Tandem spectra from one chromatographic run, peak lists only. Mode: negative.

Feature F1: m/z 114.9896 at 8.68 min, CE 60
[[68.9958,100],[69.9991,3],[97.9314,30],[99.9260,5],[114.9901,3]]

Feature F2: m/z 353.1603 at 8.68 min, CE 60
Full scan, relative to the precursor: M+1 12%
[[65.0032,9],[78.9591,100],[97.0296,11],[162.0683,8],[162.1300,9],[167.0356,15],[177.0926,11],[239.9878,9],[260.8928,35],[296.0910,54]]

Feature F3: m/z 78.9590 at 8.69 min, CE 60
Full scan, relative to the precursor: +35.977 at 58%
[[62.9642,1],[78.9591,100]]

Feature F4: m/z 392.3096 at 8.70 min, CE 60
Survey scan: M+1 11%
[[67.4843,69],[78.8251,62],[91.4586,91],[91.4632,100],[116.4273,68],[133.0473,64],[176.3326,82],[176.9441,68],[226.5769,95],[273.7910,65]]

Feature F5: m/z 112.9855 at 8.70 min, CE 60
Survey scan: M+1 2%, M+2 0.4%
[[68.9958,100],[112.9857,2]]

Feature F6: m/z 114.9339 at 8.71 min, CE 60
[[68.9958,100],[69.9991,4],[97.9314,33],[99.9260,4],[114.9341,33]]

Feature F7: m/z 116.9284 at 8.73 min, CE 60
[[99.9259,95],[116.9286,100]]

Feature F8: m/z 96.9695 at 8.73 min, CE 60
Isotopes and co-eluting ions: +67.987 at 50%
[[78.9591,100],[96.9696,9]]

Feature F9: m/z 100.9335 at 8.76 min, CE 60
[[73.0295,1],[83.9309,20],[100.9337,100]]

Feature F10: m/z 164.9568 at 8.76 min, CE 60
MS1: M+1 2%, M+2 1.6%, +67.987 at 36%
[[78.9591,100],[96.9697,51]]

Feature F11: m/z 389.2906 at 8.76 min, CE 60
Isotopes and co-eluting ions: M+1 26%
[[55.8868,36],[57.4635,39],[60.9222,35],[65.6409,39],[67.1068,40],[74.6870,39],[116.9287,100],[138.5388,45],[225.6945,75],[228.3912,49]]

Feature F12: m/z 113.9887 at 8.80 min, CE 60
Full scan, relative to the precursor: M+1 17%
[[68.9958,100],[69.9992,97],[113.9890,5]]

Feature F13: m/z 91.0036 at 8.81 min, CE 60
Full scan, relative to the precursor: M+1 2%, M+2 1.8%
[[58.1630,77],[60.1415,69],[62.7066,78],[66.9484,91],[78.7020,88],[80.2360,99],[83.1756,100]]

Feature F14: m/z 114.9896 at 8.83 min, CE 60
[[68.9958,100],[69.9990,3],[97.9314,30],[99.9260,5],[114.9898,3]]

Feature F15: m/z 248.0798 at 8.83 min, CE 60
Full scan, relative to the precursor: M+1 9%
[[60.9872,20],[68.9958,100],[78.9590,7],[79.9575,80],[112.9857,63],[154.9737,35],[155.9893,7],[176.9943,9],[184.0018,87],[248.0805,56]]

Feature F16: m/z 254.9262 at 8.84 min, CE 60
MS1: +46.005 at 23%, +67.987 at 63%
[[78.9591,100],[79.9573,3],[112.9858,3],[184.0018,4],[186.9392,32],[197.0281,4]]

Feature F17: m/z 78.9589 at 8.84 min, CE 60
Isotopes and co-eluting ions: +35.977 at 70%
[[62.9642,1],[78.9591,100]]

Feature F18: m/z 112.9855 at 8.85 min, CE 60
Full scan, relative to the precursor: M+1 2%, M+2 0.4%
[[68.9958,100],[112.9858,2]]

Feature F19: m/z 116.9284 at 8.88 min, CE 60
[[99.9259,90],[100.9259,2],[116.9286,100]]

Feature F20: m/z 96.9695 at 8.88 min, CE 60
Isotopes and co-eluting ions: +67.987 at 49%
[[78.9591,100],[96.9696,9]]

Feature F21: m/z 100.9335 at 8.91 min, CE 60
[[83.9309,16],[100.9337,100]]

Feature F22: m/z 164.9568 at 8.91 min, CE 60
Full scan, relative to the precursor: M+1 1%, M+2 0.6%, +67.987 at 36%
[[78.9591,100],[96.9697,51]]

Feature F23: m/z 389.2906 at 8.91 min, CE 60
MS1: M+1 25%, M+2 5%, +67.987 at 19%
[[65.0426,33],[116.9284,100],[128.1431,33],[198.2096,44]]

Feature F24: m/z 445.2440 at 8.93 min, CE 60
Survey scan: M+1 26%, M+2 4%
[[69.0904,60],[101.1315,76],[141.0300,69],[150.9857,72],[154.8050,71],[170.0492,80],[351.9178,100]]

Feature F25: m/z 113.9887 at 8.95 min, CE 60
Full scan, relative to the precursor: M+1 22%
[[68.9958,100],[69.9991,94],[113.9889,4]]

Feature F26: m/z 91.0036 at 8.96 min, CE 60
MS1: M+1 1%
[[50.4321,82],[52.2573,89],[55.1114,68],[55.8199,70],[60.5694,70],[68.5623,74],[72.6969,89],[73.6505,69],[85.0471,100],[86.1801,92]]

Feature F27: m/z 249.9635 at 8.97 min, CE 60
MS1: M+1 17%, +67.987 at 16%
[[58.9914,6],[60.9872,31],[68.9958,100],[69.9992,36],[105.1377,2],[112.9857,46],[113.9890,52],[154.9738,21],[155.9772,21],[207.9919,2]]

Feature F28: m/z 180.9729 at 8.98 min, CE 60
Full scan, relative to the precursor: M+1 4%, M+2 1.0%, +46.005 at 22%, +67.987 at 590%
[[68.9958,100],[78.9591,2],[86.9864,23],[112.9857,48]]

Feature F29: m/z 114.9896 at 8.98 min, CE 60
[[68.9958,100],[69.9992,3],[97.9314,29],[99.9258,4],[114.9899,2]]

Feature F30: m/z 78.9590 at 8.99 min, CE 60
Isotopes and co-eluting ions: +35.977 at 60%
[[62.9641,1],[78.9591,100]]

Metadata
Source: Quercus ilex
Instrument: Thermo Q Exactive Orbitrap
Preparation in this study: Freeze-dried leaf powder extracted with cold 80% ethanol, sonicated, dried and reconstituted in 50% methanol; UHPLC BEH C18 with water/methanol 0.1% formic acid gradient, Q Exactive Orbitrap, positive and negative modes.
Method: negative mode
Material: leaf
Time: day 12
Treatment: combined stress (P. cinnamomi inoculation plus drought)
Run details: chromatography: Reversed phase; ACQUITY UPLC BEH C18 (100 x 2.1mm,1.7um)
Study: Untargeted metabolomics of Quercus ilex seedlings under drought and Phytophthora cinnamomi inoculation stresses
